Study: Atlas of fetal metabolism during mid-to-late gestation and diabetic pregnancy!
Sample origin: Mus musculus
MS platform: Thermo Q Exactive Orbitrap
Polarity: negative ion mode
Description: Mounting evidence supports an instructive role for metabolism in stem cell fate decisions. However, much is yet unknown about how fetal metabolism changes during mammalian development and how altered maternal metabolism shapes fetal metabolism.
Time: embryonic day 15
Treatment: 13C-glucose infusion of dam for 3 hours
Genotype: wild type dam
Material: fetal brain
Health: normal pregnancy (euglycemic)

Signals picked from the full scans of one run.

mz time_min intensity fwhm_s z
402.9939 10.66 1.5e5 24 1
296.9994 10.66 1.4e5 24 1
131.0246 10.66 1.1e5 17 -
85.0280 10.66 8.2e4 31 -
526.9093 10.66 8.0e4 27 1
493.9443 10.66 7.9e4 17 2
193.0534 10.66 7.5e4 13 -
192.0498 10.66 6.9e4 10 -
192.0913 10.66 6.4e4 13 -
177.0217 10.66 6.3e4 17 -
520.9055 10.66 5.8e4 24 -
190.9821 10.66 4.3e4 27 -
310.9673 10.66 4.0e4 17 -
265.4668 10.66 4.0e4 17 -
290.9670 10.66 3.3e4 17 -
522.9398 10.66 3.2e4 20 -
273.4642 10.66 3.1e4 21 -
194.0568 10.66 2.9e4 20 -
542.8872 10.66 2.5e4 20 -
507.9371 10.66 2.1e4 20 -
323.0278 10.66 2.1e4 24 -
564.9085 10.66 1.8e4 14 -
192.9878 10.66 1.8e4 20 -
463.9841 10.66 1.6e4 27 -
299.9548 10.66 1.0e4 17 -
113.0140 10.72 1.5e5 27 -
212.9882 10.72 1.4e5 24 -
230.9988 10.72 1.4e5 27 -
295.9960 10.72 1.1e5 24 -
78.9576 10.72 1.1e5 63 -
87.0072 10.72 1.0e5 31 -
182.9353 10.72 9.9e4 21 -
293.9967 10.72 9.2e4 24 1
183.0298 10.72 9.2e4 44 -
374.9763 10.72 8.2e4 20 1
214.9950 10.72 6.1e4 27 -
233.0057 10.72 5.4e4 20 -
232.0023 10.72 5.2e4 20 -
213.9920 10.72 5.0e4 20 -
114.0174 10.72 5.0e4 27 -
371.9736 10.72 4.0e4 20 -
249.1442 10.72 3.8e4 20 -
86.0313 10.72 3.6e4 20 -
252.9811 10.72 3.6e4 27 -
88.0105 10.72 3.6e4 23 -
184.9318 10.72 3.4e4 52 -
217.0146 10.72 3.3e4 20 -
128.0704 10.72 2.4e4 34 -
450.9472 10.72 2.2e4 13 -
234.0089 10.72 2.1e4 20 -
463.9985 10.72 2.1e4 24 -
232.9967 10.72 1.8e4 20 -
358.9590 10.72 1.7e4 13 -
214.9856 10.72 1.6e4 17 -
185.1537 10.72 1.6e4 203 -
473.4724 10.72 1.5e4 13 -
77.0131 10.72 1.3e4 129 -
261.1491 10.72 1.3e4 336 -
622.8969 10.72 1.2e4 13 -
182.8982 10.77 9.0e4 38 -
191.0496 10.77 8.6e4 20 -
213.0007 10.77 7.8e4 27 -
366.0255 10.77 6.2e4 17 -
191.9519 10.77 6.1e4 20 -
191.0360 10.77 3.7e4 24 -
215.0078 10.77 3.4e4 31 -
184.8933 10.77 3.3e4 80 -
214.0040 10.77 3.2e4 27 -
246.9764 10.77 2.4e4 23 -
234.9829 10.77 2.3e4 38 -
193.9576 10.77 2.3e4 24 -
190.9964 10.77 2.3e4 20 -
310.9778 10.77 2.1e4 23 -
608.0817 10.77 2.1e4 13 -
369.0354 10.77 1.9e4 17 -
300.9497 10.77 1.9e4 23 -
368.0325 10.77 1.8e4 17 -
332.9476 10.77 1.6e4 20 -
253.9841 10.77 1.5e4 27 -
190.9478 10.83 1.5e5 17 -
262.0562 10.83 9.1e4 20 1
604.0684 10.83 7.7e4 20 1
190.9923 10.83 7.2e4 20 -
192.9532 10.83 6.4e4 17 -
607.0780 10.83 3.0e4 20 -
192.9985 10.83 3.0e4 23 -
606.0747 10.83 2.9e4 20 -
191.9955 10.83 2.7e4 23 -
610.0880 10.83 2.4e4 13 -
170.4945 10.83 1.9e4 24 -
169.4914 10.83 1.6e4 27 -
176.9348 10.83 1.5e4 93 -
341.9978 10.88 1.8e5 27 1
339.9912 10.88 1.7e5 27 -
340.9945 10.88 1.4e5 31 -
345.0080 10.88 1.1e5 27 -
94.9916 10.88 6.4e4 91 -
175.0236 10.88 6.1e4 34 -
205.0340 10.88 4.6e4 21 -
193.0947 10.88 4.2e4 31 -
